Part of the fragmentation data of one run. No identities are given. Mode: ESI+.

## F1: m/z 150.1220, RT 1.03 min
135.1041	999
134.0955	973
120.0801	655
136.1076	320
121.0816	203
134.9432	156
115.0554	150
105.0574	129
107.0742	129
116.9349	97
134.1275	47

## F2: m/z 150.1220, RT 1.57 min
135.1036	999
134.0954	677
91.0529	156
120.0806	156
118.0613	137
136.1092	132
109.0854	130
104.0036	127
116.9352	127
122.1000	116
94.0647	111
106.0636	98
132.0842	74
135.1368	50
135.9895	48

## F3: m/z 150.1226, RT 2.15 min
135.1034	999
134.0959	514
136.1081	150
91.0570	135
107.0734	135
121.0850	135
106.0657	103
120.0766	95
104.0057	77
135.8851	41
134.9403	37

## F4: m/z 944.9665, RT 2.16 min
834.8718	999
898.7624	981
690.3407	754
931.8644	716
915.3469	660
708.8428	434
941.2985	358
745.8036	302
899.8068	302

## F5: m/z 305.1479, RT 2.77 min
267.9184	999
227.8898	945
246.9346	918
229.8950	837
290.8903	783
217.8982	770
270.9007	743
212.9211	729
225.0834	716
277.0607	716
218.9865	702
280.8866	702
208.8836	689
262.9285	662
158.9605	634
281.9115	634
298.9388	621
274.8985	608
242.9169	594
298.9043	527
285.2696	513
244.9216	500

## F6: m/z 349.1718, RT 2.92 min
262.8579	999
128.0602	749
161.0602	737
320.8852	666
137.1338	654
174.0516	654
225.0359	594
236.8757	583
286.8992	583
193.9342	559
170.9620	523
246.9037	464
261.9230	440
331.1258	440
250.9573	392
134.9241	381
113.1086	285
332.8591	214

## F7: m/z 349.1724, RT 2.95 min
231.8912	999
107.9639	936
215.9142	920
156.8849	904
205.8518	888
290.8771	841
101.9539	825
167.0348	825
136.9777	809
162.1304	793
327.0607	761
246.0008	745
310.8861	698
319.8735	666
222.8618	634
251.0866	603
179.9078	571
162.9169	491
250.0345	412
347.3668	381
175.0244	365
195.8708	365

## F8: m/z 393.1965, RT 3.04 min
270.3253	999
187.0106	972
225.1109	919
149.0221	879
348.9009	879
240.8892	866
242.9331	853
304.1858	759
316.3635	733
334.8524	693
231.0408	666
254.8728	653
377.1565	653
233.8808	639
265.1024	639
223.0910	586
238.8897	586
331.9163	546
232.9991	520
304.0262	520
360.8563	493
153.0477	479

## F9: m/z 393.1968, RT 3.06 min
251.1748	999
235.9362	869
222.9004	856
149.0266	843
255.8550	843
295.8605	817
130.9090	779
258.9201	700
276.0119	700
267.9415	675
271.8222	675
158.9556	661
291.9064	661
250.0501	649
213.8866	636
287.9755	597
178.8841	545
279.1419	506
370.8132	493
304.8937	337
345.2261	233

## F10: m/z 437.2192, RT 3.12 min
302.8786	999
319.3830	984
253.9173	938
267.8963	938
286.9974	878
371.3889	772
300.9628	711
394.8757	711
234.1061	651
237.9647	575
208.9877	560
214.9594	530
279.1291	530
426.8387	484
421.9271	409
219.0961	348
322.2239	333
337.2383	333
282.1262	318
302.0617	288
427.4597	242

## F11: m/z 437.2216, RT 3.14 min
320.8992	999
361.9413	999
317.3157	961
349.0377	961
149.0266	819
335.9377	794
154.0955	781
205.0102	756
343.9551	717
243.7490	679
265.1115	679
253.9421	653
394.2187	628
335.1685	563
194.0061	551
294.9642	436
258.9200	410
367.1203	333
345.2333	282
225.0537	256

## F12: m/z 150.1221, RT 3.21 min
135.1035	999
134.0952	445
120.0820	247
136.1079	187
95.0499	81
94.0668	76
106.0637	75
121.0841	68
117.0731	67
148.1136	65
93.0619	63
92.0520	53
133.0903	52
134.0333	52
134.9426	52
108.9026	51
122.9615	50
132.0798	50
107.0704	45
118.0636	44
136.0871	43
116.9332	41

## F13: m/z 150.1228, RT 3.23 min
135.1028	999
134.0966	404
136.1062	192
150.1256	117
120.0821	102
106.0636	94
107.0724	80
122.0926	73
122.0606	64
116.9354	58
105.0598	54
108.0880	53
93.0696	48
121.0876	40
137.0838	40
148.1195	40
98.9620	39
94.0687	21

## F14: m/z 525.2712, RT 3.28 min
390.9541	999
351.0561	953
388.0437	891
193.0899	876
446.7096	861
339.1447	830
372.9280	830
396.4469	814
467.2397	814
372.8588	799
377.4304	738
448.9375	722
329.2021	691
428.8882	676
172.0202	661
273.0608	630
339.2106	630
234.9958	615
357.8264	599
267.0498	584
342.2082	569
426.8875	430

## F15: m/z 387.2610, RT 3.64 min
205.1317	999
206.1344	311
178.1218	257
275.1172	240
204.8256	230
164.9327	227
235.0114	224
180.9239	220
222.8950	220
304.8979	217
187.1440	213
304.9674	210
354.8929	207
191.9140	200
141.0678	196
331.9273	183
160.9292	173
209.9153	173
181.0926	169
385.2158	166
236.9558	163
317.0720	163

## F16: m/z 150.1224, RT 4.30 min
135.1032	999
134.0955	508
120.0807	341
136.1053	265
106.0660	119
132.0819	88
107.0496	62
91.0618	60
94.0707	57
92.0547	56
118.0700	55
107.0733	53
121.0805	53
93.0714	52
122.0582	52
138.9857	52
133.0856	50
105.0535	49
108.0817	49
135.1298	45
135.0327	42
119.0711	41

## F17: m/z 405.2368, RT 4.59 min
214.1189	999
215.1228	253
330.1564	118
232.1284	117
139.0517	113
162.9145	104
291.0370	104
191.1014	103
291.1151	101
345.0972	97
216.1251	90
161.1463	87
269.1257	83
339.2256	81
136.9872	80
267.8833	80
318.1571	76
236.9250	69
259.0294	65
263.1261	64
234.9442	60
206.9271	55

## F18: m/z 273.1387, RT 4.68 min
244.1311	999
253.1360	533
206.1136	313
107.0851	287
213.1284	279
105.0692	277
235.1277	277
226.1215	263
214.1441	253
216.0995	253
173.1273	229
231.1342	215
222.1385	213
207.1259	204
175.1432	187
108.0876	184
160.1257	180
219.1126	180
152.9468	178
271.1936	168

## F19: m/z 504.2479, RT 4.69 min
487.2509	999
486.2523	939
478.2744	509
197.0778	424
408.2071	424
488.2798	412
379.2039	400
277.1775	363
209.0770	327
319.2942	327
296.1145	321
225.0751	315
460.2461	315
502.4538	309
447.2362	303
112.0740	297
205.1219	285
389.1977	278
289.1492	273
337.2567	266
389.1192	266
420.2162	260

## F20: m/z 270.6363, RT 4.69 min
222.1316	999
244.1304	956
95.0849	945
107.0860	869
113.9827	782
253.1364	727
235.1235	640
231.1392	630
105.0705	624
156.0910	576
216.1171	576
237.0906	532
227.1790	478
217.1152	456
226.1252	451
161.1362	423
121.1009	413
243.7341	413
188.0981	402
232.1129	402

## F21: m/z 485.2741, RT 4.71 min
412.2847	999
430.2940	426
413.2863	221
431.2955	213
337.2520	210
448.3049	164
470.2760	115
338.2585	75
244.0509	71
412.0517	69
449.2979	69
320.2498	68
231.9217	65
282.2397	61
457.9005	59
433.7159	58
304.1925	56
171.8063	55
95.0848	54
319.2415	54
371.2506	54
239.0802	53

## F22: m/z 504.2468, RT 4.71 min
366.1224	999
502.4579	972
339.9113	905
249.1135	837
311.1882	824
235.1607	783
417.2185	783
243.0880	742
283.0293	729
250.1826	702
445.1843	675
224.1742	635
396.9029	635
347.1779	621
335.1763	608
184.8910	594
331.0971	581
292.8255	567
209.0653	540
390.3250	540
502.2570	540
387.0840	500

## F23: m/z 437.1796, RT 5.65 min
303.1187	999
435.2722	528
391.2029	439
328.8888	431
130.9139	422
235.1183	422
204.1313	414
245.9202	414
287.1933	414
304.1201	406
369.2599	406
370.8947	390
415.0594	382
435.3179	374
189.8656	357
280.9277	357
435.2265	357
351.1837	349
297.1053	333
262.9263	325
181.9078	317
198.9695	317

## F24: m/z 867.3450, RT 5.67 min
453.1675	999
454.1690	525
455.1709	131
437.2029	112
194.0984	110
334.1359	109
588.7291	103
680.5319	102
351.8742	98
679.1569	95
862.7393	93
243.9457	88
422.9095	88
453.1104	88
278.0367	86
205.0424	84
537.8297	77
151.1532	76
265.1352	76
439.1926	71
450.2892	71
452.3185	71

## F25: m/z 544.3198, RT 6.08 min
184.0745	999
104.1067	861
181.0236	232
258.1070	149
257.0855	121
342.8972	119
528.2621	110
185.0775	108
225.0033	106
407.1178	104
183.0473	102
105.1047	100
348.8895	98
438.2161	98
362.2789	95
293.2207	91
330.0514	87
485.2981	87
451.4883	84
472.3904	84
526.3223	84
526.3702	84

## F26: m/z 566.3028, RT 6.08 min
507.2502	999
508.2560	266
149.0681	225
407.1740	219
563.3187	219
184.0712	209
349.1832	205
146.9858	198
252.1444	198
261.0994	198
195.1697	188
237.1118	185
226.9419	182
145.1242	178
319.1588	175
477.8301	175
496.8571	175
265.2188	172
493.0891	172
494.0751	172
104.1077	168
147.9888	168

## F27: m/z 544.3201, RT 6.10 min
184.0728	999
104.1090	313
544.3232	286
433.1979	217
424.4699	211
362.8511	202
124.0431	199
356.9726	196
526.3322	184
376.8895	180
93.0716	178
321.1315	162
372.9052	162
319.1516	156
339.1155	156
105.1128	150
394.2035	144
250.0441	141
351.1757	141
395.4768	141
467.1625	132
490.2869	132

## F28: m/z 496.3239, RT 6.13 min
184.0733	999
305.2067	182
104.1039	174
107.0868	171
185.0765	171
313.2743	171
322.9885	171
135.0005	158
209.0450	150
186.9205	139
340.1716	139
153.0549	136
347.9532	136
165.0551	131
307.7989	131
226.9477	128
494.2632	125
459.1872	120
406.8365	115
358.2030	110
363.1770	104
496.3202	104

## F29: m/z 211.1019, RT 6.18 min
98.9841	999
152.1088	160
180.9106	154
190.1536	154
99.9884	134
109.0067	134
136.9268	134
118.9184	117
154.9371	61
136.9850	55

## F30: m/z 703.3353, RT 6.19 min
437.1900	999
438.2058	209
281.0945	140
439.1868	140
400.1891	125
248.1003	110
586.7552	110
307.1609	108
463.1970	105
185.0834	103
311.9122	103
343.9229	101
451.1845	89
661.4474	87
502.8556	85
289.1541	84
317.1996	84
361.2384	84
541.2499	84
394.2001	82
440.1978	80
369.9064	78

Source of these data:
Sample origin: Acropora yongei
Acquired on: maXis
Material: coral tissue extract
Extract: 70% methanol
Method: C18 UPLC, positive ESI, maXis Q-TOF
Title: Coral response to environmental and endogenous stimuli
